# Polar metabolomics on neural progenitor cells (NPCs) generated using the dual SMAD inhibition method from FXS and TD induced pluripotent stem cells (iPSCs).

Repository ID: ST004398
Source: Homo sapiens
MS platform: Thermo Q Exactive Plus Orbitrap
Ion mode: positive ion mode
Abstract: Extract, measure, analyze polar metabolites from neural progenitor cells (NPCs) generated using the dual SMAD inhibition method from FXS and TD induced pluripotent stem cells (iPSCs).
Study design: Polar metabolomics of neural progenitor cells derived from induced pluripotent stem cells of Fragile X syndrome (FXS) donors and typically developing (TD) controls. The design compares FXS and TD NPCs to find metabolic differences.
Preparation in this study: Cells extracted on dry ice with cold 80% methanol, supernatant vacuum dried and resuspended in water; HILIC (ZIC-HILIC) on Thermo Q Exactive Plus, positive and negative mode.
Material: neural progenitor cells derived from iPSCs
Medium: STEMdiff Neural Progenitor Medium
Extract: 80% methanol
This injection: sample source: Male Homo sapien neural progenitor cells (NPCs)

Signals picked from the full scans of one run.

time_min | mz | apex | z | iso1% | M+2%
3.40 | 73.077 | 2.2e6 | 1 | 4 | -
3.40 | 246.170 | 1.9e6 | 1 | 13 | -
3.40 | 95.061 | 6.8e5 | - | - | -
3.61 | 116.071 | 9.2e5 | - | - | -
3.64 | 306.264 | 2.0e6 | 1 | 16 | -
3.66 | 320.295 | 8.3e5 | 1 | 22 | -
3.66 | 146.027 | 7.7e5 | 1 | 6 | -
3.73 | 170.081 | 1.9e7 | 1 | 9 | 1
3.73 | 271.074 | 2.3e6 | 1 | 12 | 5
3.73 | 152.071 | 1.8e6 | 1 | 8 | -
3.80 | 150.055 | 8.4e5 | 1 | 10 | -
3.83 | 168.066 | 1.3e6 | 1 | 8 | -
3.92 | 232.154 | 1.0e7 | 1 | 12 | 1
3.92 | 86.097 | 8.2e6 | 1 | 6 | -
3.92 | 73.077 | 2.6e6 | 1 | 4 | -
3.92 | 104.107 | 1.9e6 | - | - | -
3.92 | 144.982 | 1.2e6 | - | - | -
3.92 | 72.081 | 1.0e6 | 1 | 6 | 10
3.92 | 112.087 | 9.9e5 | 1 | 6 | -
4.09 | 268.104 | 8.2e5 | 1 | 11 | -
4.16 | 158.096 | 2.1e6 | 1 | 12 | -
4.16 | 73.077 | 1.9e6 | - | - | -
4.16 | 111.092 | 1.3e6 | 1 | 6 | -
4.16 | 101.108 | 8.7e5 | - | - | -
4.16 | 124.087 | 6.8e5 | - | - | -
4.16 | 215.154 | 6.0e5 | 1 | 17 | -
4.21 | 310.216 | 7.7e5 | 1 | 16 | -
4.21 | 222.107 | 7.2e5 | - | - | -
4.21 | 222.127 | 5.8e5 | - | - | -
4.23 | 443.224 | 7.6e6 | 1 | 21 | 9
4.23 | 267.173 | 4.8e6 | 1 | 11 | 5
4.23 | 260.072 | 2.3e6 | 1 | 11 | 10
4.23 | 686.315 | 2.2e6 | 1 | 32 | 14
4.23 | 907.423 | 1.4e6 | 1 | 45 | 22
4.23 | 664.333 | 7.2e5 | 1 | 36 | 16
4.23 | 325.179 | 7.1e5 | 1 | 17 | -
4.23 | 266.079 | 5.8e5 | - | - | -
4.26 | 222.116 | 1.1e8 | 1 | 10 | 5
4.26 | 465.206 | 2.0e6 | 1 | 21 | 8
4.28 | 244.098 | 6.5e6 | 1 | 10 | 5
